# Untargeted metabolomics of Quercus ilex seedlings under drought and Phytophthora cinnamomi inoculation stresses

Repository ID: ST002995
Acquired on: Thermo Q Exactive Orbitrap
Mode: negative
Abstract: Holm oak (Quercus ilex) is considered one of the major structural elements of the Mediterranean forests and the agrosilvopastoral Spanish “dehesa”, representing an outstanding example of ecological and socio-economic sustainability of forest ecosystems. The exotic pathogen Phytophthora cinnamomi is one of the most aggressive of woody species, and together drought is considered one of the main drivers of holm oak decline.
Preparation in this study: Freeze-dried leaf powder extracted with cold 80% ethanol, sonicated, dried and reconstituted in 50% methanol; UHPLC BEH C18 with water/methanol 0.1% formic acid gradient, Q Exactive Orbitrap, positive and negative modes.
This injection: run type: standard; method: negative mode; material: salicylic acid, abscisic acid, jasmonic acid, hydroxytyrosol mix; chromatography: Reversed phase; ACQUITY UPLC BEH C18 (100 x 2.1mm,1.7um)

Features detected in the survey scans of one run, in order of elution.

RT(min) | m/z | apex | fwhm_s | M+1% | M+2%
4.30 | 113.5579 | 3.4e5 | 4 | - | -
4.30 | 129.0558 | 1.2e5 | 87 | - | -
4.31 | 115.0397 | 9.7e4 | 32 | - | -
4.31 | 205.0346 | 8.2e4 | 25 | - | -
4.32 | 121.0292 | 2.5e5 | 86 | - | -
4.32 | 239.0922 | 1.3e5 | 3 | - | -
4.32 | 111.9977 | 1.1e5 | 28 | - | -
4.32 | 427.8487 | 1.1e5 | 75 | - | -
4.32 | 273.0980 | 9.6e4 | 4 | - | -
4.32 | 260.8881 | 9.6e4 | 22 | - | -
4.34 | 112.4195 | 5.1e5 | 10 | - | -
4.34 | 113.9853 | 1.3e5 | 6 | - | -
4.38 | 112.4178 | 4.8e5 | 4 | - | -
4.39 | 118.9266 | 6.3e5 | 6 | - | -
4.39 | 112.4053 | 1.2e5 | 10 | - | -
4.39 | 91.4603 | 9.7e4 | 12 | - | -
4.40 | 102.9567 | 7.2e5 | 51 | - | -
4.40 | 113.5562 | 5.4e5 | 17 | - | -
4.40 | 135.9017 | 8.6e4 | 18 | - | -
4.42 | 89.0244 | 8.7e5 | 21 | - | -
4.42 | 112.8188 | 2.3e5 | 15 | - | -
4.42 | 390.8500 | 8.6e4 | 42 | - | -
4.43 | 113.5707 | 1.7e5 | 42 | - | -
4.43 | 112.9592 | 1.4e5 | 23 | - | -
4.43 | 426.8564 | 1.3e5 | 16 | - | -
4.44 | 112.4219 | 1.3e5 | 10 | - | -
4.46 | 113.1225 | 1.2e5 | 36 | - | -
4.47 | 118.9266 | 5.3e5 | 5 | - | -
4.48 | 217.0716 | 3.9e5 | 3 | - | -
4.48 | 346.8861 | 1.6e5 | 65 | - | -
4.48 | 164.9444 | 1.0e5 | 66 | - | -
4.50 | 349.0925 | 4.7e5 | 3 | - | -
4.51 | 118.9266 | 5.8e5 | 3 | - | -
4.51 | 113.5572 | 4.8e5 | 16 | - | -
4.51 | 165.0191 | 4.1e5 | 43 | - | -
4.51 | 178.9630 | 8.9e4 | 22 | - | -
4.52 | 112.9697 | 1.4e5 | 7 | - | -
4.52 | 113.1530 | 1.4e5 | 15 | - | -
4.54 | 299.8505 | 9.7e4 | 9 | - | -
4.54 | 164.8953 | 8.2e4 | 8 | - | -
4.55 | 116.0254 | 1.7e5 | 342 | - | -
4.57 | 239.0923 | 1.8e5 | 3 | - | -
4.57 | 113.0069 | 9.6e4 | 17 | - | -
4.58 | 118.9266 | 5.6e5 | 10 | - | -
4.58 | 174.8869 | 1.1e5 | 58 | - | -
4.58 | 127.0399 | 8.8e4 | 29 | - | -
4.61 | 115.0397 | 1.0e5 | 34 | - | -
4.61 | 186.9293 | 8.2e4 | 78 | - | -
4.62 | 96.9601 | 7.6e5 | 4 | - | -
4.62 | 243.1236 | 3.8e5 | 5 | - | -
4.62 | 112.8491 | 9.2e4 | 10 | - | -
4.62 | 297.9003 | 8.7e4 | 54 | - | -
4.62 | 172.9576 | 8.2e4 | 15 | - | -
4.63 | 259.1185 | 5.5e5 | 4 | - | -
4.63 | 116.9329 | 1.5e5 | 6 | - | -
4.66 | 389.8510 | 9.4e4 | 23 | - | -
4.66 | 185.9161 | 8.4e4 | 6 | - | -
4.67 | 112.4179 | 5.4e5 | 6 | - | -
4.67 | 241.1079 | 2.4e5 | 4 | - | -
4.67 | 104.9288 | 8.3e4 | 6 | - | -
4.69 | 160.9354 | 9.2e5 | 282 | - | -
4.70 | 96.9601 | 7.6e5 | 17 | - | -
4.71 | 112.9461 | 2.7e5 | 22 | - | -
4.71 | 161.9356 | 1.3e5 | 36 | - | -
4.71 | 113.9848 | 1.3e5 | 11 | - | -
4.71 | 111.0202 | 9.4e4 | 139 | - | -
4.71 | 257.1028 | 8.1e4 | 6 | - | -
4.73 | 113.0251 | 4.7e5 | 9 | - | -
4.73 | 112.9592 | 1.7e5 | 4 | - | -
4.73 | 215.0328 | 1.1e5 | 73 | - | -
4.73 | 112.8498 | 8.2e4 | 15 | - | -
4.74 | 118.9266 | 5.9e5 | 3 | - | -
4.74 | 96.9723 | 3.6e5 | 15 | - | -
4.75 | 112.9719 | 2.0e5 | 6 | - | -
4.77 | 99.9256 | 4.1e5 | 104 | - | -
4.77 | 185.0818 | 8.3e4 | 35 | - | -
4.78 | 230.0288 | 8.2e4 | 70 | - | -
4.79 | 89.0243 | 8.3e5 | 5 | - | -
4.79 | 311.1113 | 2.1e5 | 5 | - | -
4.79 | 341.1003 | 1.2e5 | 3 | - | -
4.81 | 255.0875 | 1.5e5 | 3 | - | -
4.82 | 149.0242 | 4.9e5 | 4 | - | -
4.82 | 283.1339 | 3.2e5 | 3 | - | -
4.82 | 134.8649 | 1.2e5 | 21 | - | -
4.82 | 207.0662 | 1.1e5 | 70 | - | -
4.82 | 102.9485 | 9.0e4 | 18 | - | -
4.82 | 371.1345 | 8.9e4 | 35 | - | -
4.82 | 193.0504 | 8.5e4 | 11 | - | -
4.83 | 91.4604 | 9.5e4 | 28 | - | -
4.86 | 159.0662 | 1.9e5 | 33 | - | -
4.88 | 179.1076 | 3.8e5 | 3 | - | -
4.89 | 113.5564 | 7.5e5 | 18 | - | -
4.89 | 118.9266 | 5.7e5 | 6 | - | -
4.89 | 239.0922 | 3.5e5 | 3 | - | -
4.89 | 132.8679 | 2.3e5 | 100 | - | -
4.89 | 157.0505 | 9.6e4 | 40 | - | -
4.89 | 97.4235 | 9.3e4 | 51 | - | -
4.89 | 96.5189 | 8.9e4 | 40 | - | -
4.89 | 345.8347 | 8.3e4 | 15 | - | -
4.90 | 113.1532 | 1.3e5 | 8 | - | -
4.92 | 113.0242 | 6.5e5 | 13 | - | -
4.92 | 318.8531 | 8.3e4 | 25 | - | -
4.94 | 212.9790 | 1.7e5 | 36 | - | -
4.94 | 421.8832 | 1.0e5 | 68 | - | -
4.94 | 299.8505 | 8.8e4 | 40 | - | -
4.96 | 113.0250 | 3.1e5 | 4 | - | -
4.97 | 96.9664 | 2.3e5 | 20 | - | -
4.98 | 310.8808 | 8.6e4 | 99 | - | -
5.00 | 112.4187 | 6.1e5 | 9 | - | -
5.00 | 225.1130 | 4.3e5 | 3 | - | -
5.00 | 171.0661 | 3.8e5 | 3 | - | -
5.00 | 319.0821 | 1.9e5 | 6 | - | -
5.00 | 112.4044 | 1.7e5 | 38 | - | -
5.00 | 113.5707 | 1.7e5 | 52 | - | -
5.00 | 451.8204 | 1.0e5 | 12 | - | -
5.00 | 338.8740 | 9.0e4 | 10 | - | -
5.00 | 297.9002 | 8.5e4 | 6 | - | -
5.00 | 322.8627 | 8.3e4 | 8 | - | -
5.01 | 116.9208 | 2.1e5 | 53 | - | -
5.01 | 334.9111 | 1.2e5 | 39 | - | -
5.01 | 296.8711 | 8.2e4 | 18 | - | -
5.04 | 113.5574 | 5.3e5 | 19 | - | -
5.04 | 292.9235 | 1.0e5 | 11 | - | -
5.05 | 113.0252 | 6.0e5 | 5 | - | -
5.05 | 326.9032 | 9.1e4 | 24 | - | -
5.05 | 420.8905 | 8.7e4 | 5 | - | -
5.08 | 257.1030 | 1.3e5 | 7 | - | -
5.09 | 190.0145 | 5.2e5 | 143 | - | -
5.09 | 112.4173 | 3.9e5 | 6 | - | -
5.09 | 303.0873 | 2.6e5 | 3 | - | -
5.09 | 244.8972 | 2.1e5 | 60 | - | -
5.09 | 180.9220 | 1.3e5 | 70 | - | -
5.09 | 138.9874 | 8.3e4 | 23 | - | -
5.10 | 223.0975 | 1.0e6 | 3 | - | -
5.10 | 179.0349 | 4.0e5 | 61 | - | -
5.10 | 250.8939 | 8.3e4 | 16 | - | -
5.10 | 289.0329 | 8.3e4 | 62 | - | -
5.12 | 413.1216 | 6.7e5 | 3 | - | -
5.12 | 443.1110 | 3.7e5 | 3 | - | -
5.12 | 205.0341 | 8.1e4 | 10 | - | -
5.13 | 235.0457 | 9.8e4 | 107 | - | -
5.13 | 215.0926 | 9.5e4 | 9 | - | -
5.15 | 323.0898 | 8.8e5 | 4 | - | -
5.15 | 345.0718 | 4.9e5 | 4 | - | -
5.15 | 361.0879 | 3.8e5 | 4 | - | -
5.15 | 168.9893 | 2.9e5 | 53 | - | -
5.15 | 370.0352 | 2.2e5 | 3 | - | -
5.15 | 113.0025 | 1.2e5 | 20 | - | -
5.15 | 355.0709 | 1.1e5 | 3 | - | -
5.15 | 113.0073 | 8.4e4 | 19 | - | -
5.16 | 143.0348 | 4.6e5 | 576 | - | -
5.16 | 189.0404 | 1.0e5 | 66 | - | -
5.16 | 433.2077 | 9.0e4 | 58 | - | -
5.17 | 101.9337 | 1.1e6 | 65 | - | -
5.17 | 273.1344 | 1.7e5 | 3 | - | -
5.17 | 246.8943 | 9.5e4 | 45 | - | -
5.19 | 118.9266 | 6.4e5 | 8 | - | -
5.19 | 241.9135 | 1.0e5 | 34 | - | -
5.20 | 159.9391 | 2.4e5 | 275 | - | -
5.20 | 300.8807 | 1.3e5 | 126 | - | -
5.20 | 268.8685 | 1.0e5 | 28 | - | -
5.20 | 514.8928 | 1.0e5 | 28 | - | -
5.21 | 238.9105 | 1.1e5 | 41 | - | -
5.21 | 110.9851 | 9.9e4 | 64 | - | -
5.21 | 269.1393 | 8.2e4 | 47 | - | -
5.23 | 99.9256 | 4.4e5 | 28 | - | -
5.23 | 278.9373 | 9.4e4 | 110 | - | -
5.24 | 467.8359 | 1.1e5 | 86 | - | -
5.24 | 390.8500 | 1.0e5 | 23 | - | -
5.24 | 488.8280 | 8.1e4 | 18 | - | -
5.25 | 112.9658 | 9.9e4 | 24 | - | -
5.27 | 442.8726 | 1.1e5 | 87 | - | -
5.27 | 268.8776 | 1.1e5 | 161 | - | -
5.28 | 102.9567 | 7.6e5 | 13 | - | -
5.28 | 181.0506 | 9.7e4 | 51 | - | -
5.29 | 101.9337 | 1.2e6 | 9 | - | -
5.29 | 207.0121 | 2.9e5 | 12 | - | -
5.29 | 186.1135 | 2.7e5 | 7 | - | -
5.29 | 291.8833 | 1.3e5 | 136 | - | -
5.31 | 377.8666 | 4.4e5 | 129 | - | -
5.31 | 266.8821 | 2.6e5 | 160 | - | -
5.31 | 112.4053 | 1.2e5 | 9 | - | -
5.32 | 118.9266 | 7.0e5 | 10 | - | -
5.32 | 172.9412 | 1.1e5 | 34 | - | -
5.32 | 91.4604 | 1.0e5 | 29 | - | -
5.32 | 230.9345 | 8.9e4 | 14 | - | -
5.32 | 250.8939 | 8.6e4 | 38 | - | -
5.33 | 113.5578 | 3.6e5 | 6 | - | -
5.35 | 112.4182 | 4.1e5 | 17 | - | -
5.35 | 112.9454 | 3.2e5 | 7 | - | -
5.36 | 96.9723 | 5.0e5 | 15 | - | -
5.36 | 219.9514 | 3.6e5 | 237 | - | -
5.36 | 443.8651 | 1.1e5 | 55 | - | -
5.36 | 138.0195 | 1.1e5 | 60 | - | -
5.36 | 451.8205 | 9.2e4 | 18 | - | -
5.36 | 286.8640 | 8.6e4 | 17 | - | -
5.37 | 112.9465 | 2.4e5 | 15 | - | -
5.39 | 99.9256 | 4.2e5 | 6 | - | -
5.39 | 176.9520 | 8.4e4 | 28 | - | -
5.40 | 354.8515 | 1.2e5 | 41 | - | -
5.40 | 142.9961 | 8.8e4 | 100 | - | -
5.40 | 115.0397 | 8.4e4 | 14 | - | -
5.40 | 269.1392 | 8.3e4 | 9 | - | -
5.43 | 225.1131 | 3.5e5 | 4 | - | -
5.43 | 112.9595 | 1.6e5 | 15 | - | -
5.43 | 129.9363 | 1.0e5 | 58 | - | -
5.43 | 362.9408 | 9.8e4 | 19 | - | -
5.44 | 445.8543 | 1.2e5 | 49 | - | -
5.44 | 297.9002 | 9.2e4 | 19 | - | -
5.46 | 339.9163 | 8.5e4 | 28 | - | -
5.47 | 91.4605 | 1.2e5 | 15 | - | -
5.47 | 246.9503 | 1.0e5 | 21 | - | -
5.48 | 533.0804 | 9.2e5 | 3 | - | -
5.48 | 152.9780 | 7.9e5 | 17 | - | -
5.48 | 617.0835 | 7.7e5 | 3 | - | -
5.48 | 713.2572 | 7.7e5 | 3 | - | -
5.48 | 475.0919 | 7.2e5 | 4 | - | -
5.48 | 549.0964 | 6.6e5 | 4 | 31 | -
5.48 | 403.0927 | 5.4e5 | 3 | - | -
5.48 | 221.1328 | 4.4e5 | 3 | - | -
5.48 | 239.1439 | 4.2e5 | 3 | - | -
5.48 | 383.1076 | 4.0e5 | 3 | - | -
5.48 | 563.0698 | 3.8e5 | 3 | - | -
5.48 | 543.0794 | 3.6e5 | 3 | - | -
5.48 | 601.0678 | 3.3e5 | 3 | - | -
5.48 | 485.0518 | 3.3e5 | 3 | - | -
5.48 | 536.0620 | 2.3e5 | 3 | - | -
5.48 | 585.0519 | 2.3e5 | 4 | - | -
5.48 | 116.9327 | 1.6e5 | 11 | - | -
5.50 | 112.4183 | 4.7e5 | 4 | - | -
5.50 | 385.9380 | 1.9e5 | 6 | - | -
5.52 | 130.9836 | 1.2e5 | 27 | - | -
5.52 | 240.9431 | 8.8e4 | 20 | - | -
5.52 | 110.9848 | 8.2e4 | 10 | - | -
5.54 | 257.1029 | 1.4e5 | 4 | - | -
5.55 | 170.0175 | 9.2e4 | 34 | - | -
5.55 | 192.9933 | 8.3e4 | 27 | - | -
5.56 | 177.9568 | 3.6e5 | 228 | - | -
5.56 | 161.9356 | 1.5e5 | 15 | - | -
5.56 | 300.9020 | 8.6e4 | 11 | - | -
5.58 | 173.0818 | 1.0e6 | 9 | 9 | -
5.58 | 160.9354 | 8.2e5 | 28 | - | -
5.58 | 352.9029 | 4.0e5 | 28 | - | -
5.58 | 195.0635 | 2.2e5 | 7 | - | -
5.58 | 286.8639 | 8.3e4 | 25 | - | -
5.59 | 118.9266 | 7.0e5 | 10 | - | -
5.59 | 126.9049 | 6.7e5 | 71 | - | -
5.59 | 99.9256 | 4.8e5 | 11 | - | -
5.59 | 210.9162 | 1.0e5 | 27 | - | -
5.59 | 231.8632 | 8.7e4 | 24 | - | -
5.60 | 225.1131 | 7.9e5 | 5 | 13 | -
5.60 | 312.8854 | 1.1e5 | 83 | - | -
5.60 | 433.0412 | 1.0e5 | 5 | - | -
5.60 | 111.0201 | 9.6e4 | 34 | - | -
5.62 | 483.1246 | 3.1e5 | 3 | - | -
5.62 | 467.1087 | 2.7e5 | 3 | - | -
5.62 | 112.4050 | 1.4e5 | 10 | - | -
5.62 | 157.0869 | 1.2e5 | 16 | - | -
5.63 | 415.1373 | 1.1e6 | 3 | 23 | -
5.63 | 445.1268 | 5.4e5 | 3 | - | -
5.63 | 113.0118 | 1.5e5 | 26 | - | -
5.63 | 221.0551 | 8.7e4 | 19 | - | -
5.63 | 317.9511 | 8.3e4 | 24 | - | -
5.63 | 145.9415 | 8.2e4 | 25 | - | -
5.65 | 99.9256 | 4.4e5 | 6 | - | -
5.65 | 223.0456 | 1.0e5 | 74 | - | -
5.66 | 112.4180 | 5.4e5 | 9 | - | -
5.66 | 113.5566 | 5.3e5 | 8 | - | -
5.66 | 241.1080 | 1.2e5 | 4 | - | -
5.67 | 262.8796 | 1.7e5 | 78 | - | -
5.67 | 253.9184 | 1.1e5 | 44 | - | -
5.69 | 96.9662 | 2.0e5 | 36 | - | -
5.70 | 118.9266 | 6.2e5 | 7 | - | -
5.70 | 171.0661 | 5.3e5 | 15 | - | -
5.70 | 163.0247 | 1.6e5 | 34 | - | -
5.70 | 127.0764 | 1.1e5 | 16 | - | -
5.70 | 215.0328 | 1.0e5 | 29 | - | -
5.70 | 208.9347 | 9.6e4 | 15 | - | -
5.73 | 112.9465 | 2.4e5 | 6 | - | -
5.74 | 112.9594 | 1.6e5 | 19 | - | -
5.74 | 329.8381 | 1.6e5 | 64 | - | -
5.74 | 256.8460 | 9.3e4 | 26 | - | -
5.75 | 75.0087 | 4.6e5 | 35 | - | -
5.75 | 116.9241 | 1.5e5 | 70 | - | -
5.75 | 300.9190 | 1.1e5 | 72 | - | -
5.75 | 185.0818 | 1.0e5 | 22 | - | -
5.75 | 328.8796 | 9.9e4 | 66 | - | -
5.77 | 384.8839 | 3.1e5 | 28 | - | -
5.77 | 173.9259 | 1.7e5 | 30 | - | -
5.77 | 128.9594 | 1.6e5 | 77 | - | -
5.77 | 174.8870 | 1.5e5 | 14 | - | -
5.77 | 84.9907 | 1.2e5 | 50 | - | -
5.77 | 233.9476 | 1.0e5 | 91 | - | -
5.77 | 185.9160 | 1.0e5 | 26 | - | -
5.77 | 426.8563 | 9.8e4 | 24 | - | -
5.77 | 268.8684 | 8.9e4 | 21 | - | -
5.77 | 191.9462 | 8.8e4 | 23 | - | -
5.78 | 443.8650 | 1.2e5 | 104 | - | -
5.78 | 111.9977 | 1.1e5 | 59 | - | -
5.78 | 127.0148 | 9.8e4 | 15 | - | -
5.78 | 297.9003 | 9.1e4 | 27 | - | -
5.78 | 189.0404 | 8.9e4 | 19 | - | -
5.78 | 113.9853 | 8.5e4 | 4 | - | -
5.79 | 197.9631 | 9.7e5 | 75 | - | -
5.79 | 118.9266 | 6.2e5 | 16 | - | -
5.79 | 246.9502 | 1.1e5 | 11 | - | -
5.81 | 372.9017 | 1.1e5 | 33 | - | -
5.81 | 110.9848 | 9.3e4 | 14 | - | -
5.81 | 582.8806 | 8.4e4 | 11 | - | -
5.83 | 300.9986 | 2.8e5 | 4 | - | -
5.83 | 287.0383 | 2.0e5 | 54 | - | -
5.85 | 89.0244 | 9.5e5 | 53 | - | -
5.85 | 390.8501 | 1.0e5 | 24 | - | -
5.85 | 507.8753 | 8.7e4 | 8 | - | -
5.86 | 113.5564 | 5.5e5 | 10 | - | -
5.86 | 374.8849 | 2.2e5 | 27 | - | -
5.86 | 112.9465 | 2.2e5 | 4 | - | -
5.86 | 248.9467 | 1.5e5 | 5 | - | -
5.86 | 266.9106 | 1.3e5 | 32 | - | -
5.86 | 342.8730 | 1.2e5 | 35 | - | -
5.86 | 113.0138 | 9.8e4 | 17 | - | -
5.87 | 237.0768 | 1.7e5 | 3 | - | -
5.87 | 129.9363 | 1.3e5 | 25 | - | -
5.87 | 112.4055 | 1.0e5 | 13 | - | -
5.87 | 326.9032 | 8.3e4 | 26 | - | -
5.87 | 336.8556 | 8.2e4 | 6 | - | -
5.89 | 129.9757 | 3.3e5 | 28 | - | -
5.89 | 113.9261 | 1.3e5 | 27 | - | -
5.90 | 243.1235 | 4.6e5 | 2 | - | -
5.90 | 309.8561 | 1.2e5 | 6 | - | -
5.90 | 526.8757 | 1.2e5 | 25 | - | -
5.90 | 113.0098 | 1.1e5 | 15 | - | -
5.90 | 113.0163 | 8.5e4 | 8 | - | -
5.92 | 193.9517 | 3.6e5 | 149 | - | -
5.92 | 113.0259 | 1.7e5 | 11 | - | -
5.92 | 241.9135 | 1.1e5 | 7 | - | -
5.92 | 362.9406 | 9.7e4 | 27 | - | -
5.93 | 96.9725 | 3.7e5 | 27 | - | -
5.93 | 112.9990 | 2.3e5 | 5 | - | -
5.93 | 96.9732 | 1.9e5 | 5 | - | -
5.93 | 116.9324 | 1.6e5 | 12 | - | -
5.93 | 142.9288 | 1.3e5 | 67 | - | -
5.93 | 283.1338 | 1.1e5 | 44 | - | -
5.93 | 111.9976 | 9.9e4 | 5 | - | -
5.93 | 142.9961 | 8.5e4 | 24 | - | -
5.93 | 100.9370 | 8.4e4 | 26 | - | -
5.94 | 241.1080 | 4.7e5 | 3 | - | -
5.94 | 113.5708 | 1.7e5 | 23 | - | -
5.94 | 112.4039 | 1.5e5 | 17 | - | -
5.94 | 227.0925 | 1.3e5 | 4 | - | -
5.94 | 110.9848 | 1.3e5 | 10 | - | -
5.94 | 223.9510 | 1.1e5 | 85 | - | -
5.94 | 266.9046 | 1.1e5 | 27 | - | -
5.94 | 205.0339 | 9.6e4 | 7 | - | -
5.94 | 322.8866 | 8.6e4 | 11 | - | -
5.95 | 253.1444 | 2.7e5 | 4 | - | -
5.95 | 113.5588 | 1.4e5 | 3 | - | -
5.97 | 113.0242 | 7.0e5 | 42 | - | -
5.97 | 355.8999 | 4.7e5 | 5 | - | -
5.97 | 331.9289 | 4.2e5 | 5 | - | -
5.97 | 414.9398 | 2.5e5 | 5 | - | -
5.97 | 253.9518 | 1.8e5 | 4 | - | -
5.97 | 385.8895 | 1.7e5 | 4 | - | -
5.97 | 191.0324 | 1.6e5 | 3 | - | -
5.97 | 356.9086 | 1.6e5 | 3 | - | -
5.97 | 193.0602 | 1.3e5 | 48 | - | -
5.97 | 91.4603 | 1.2e5 | 24 | - | -
5.97 | 476.9106 | 9.8e4 | 3 | - | -
5.98 | 324.9703 | 1.3e6 | 5 | 13 | -
5.98 | 219.9467 | 1.3e6 | 5 | - | -
5.98 | 276.9419 | 1.2e6 | 4 | - | -
5.98 | 194.9829 | 1.1e6 | 5 | - | -
5.98 | 340.9862 | 1.0e6 | 5 | 13 | -
5.98 | 327.9673 | 9.2e5 | 3 | - | -
5.98 | 365.0250 | 8.8e5 | 3 | - | -
5.98 | 287.9126 | 8.7e5 | 5 | - | -
5.98 | 349.9339 | 7.5e5 | 4 | - | -
5.98 | 408.9738 | 7.3e5 | 5 | - | -
5.98 | 159.0062 | 7.1e5 | 5 | - | -
5.98 | 334.9695 | 5.9e5 | 5 | - | -
5.98 | 416.9966 | 5.8e5 | 3 | - | -
5.98 | 179.0123 | 5.4e5 | 5 | - | -
5.98 | 137.7870 | 5.3e5 | 3 | - | -
5.98 | 433.0124 | 5.2e5 | 3 | - | -
5.98 | 136.2683 | 5.2e5 | 4 | - | -
5.98 | 267.9675 | 5.2e5 | 4 | - | -
5.98 | 376.9417 | 4.7e5 | 5 | - | -
5.98 | 392.9577 | 4.3e5 | 5 | - | -
5.98 | 238.9491 | 4.0e5 | 4 | - | -
5.98 | 304.9370 | 3.9e5 | 5 | - | -
5.98 | 304.0647 | 3.9e5 | 2 | - | -
5.98 | 196.9799 | 3.5e5 | 4 | - | -
5.98 | 417.9215 | 3.4e5 | 5 | - | -
5.98 | 395.9547 | 2.9e5 | 3 | - | -
5.98 | 191.9521 | 2.8e5 | 5 | - | -
5.98 | 288.9640 | 2.6e5 | 4 | - | -
5.98 | 354.9599 | 2.6e5 | 4 | - | -
5.98 | 279.9514 | 2.3e5 | 3 | - | -
5.98 | 306.9367 | 2.3e5 | 3 | - | -
5.98 | 402.9567 | 2.2e5 | 4 | - | -
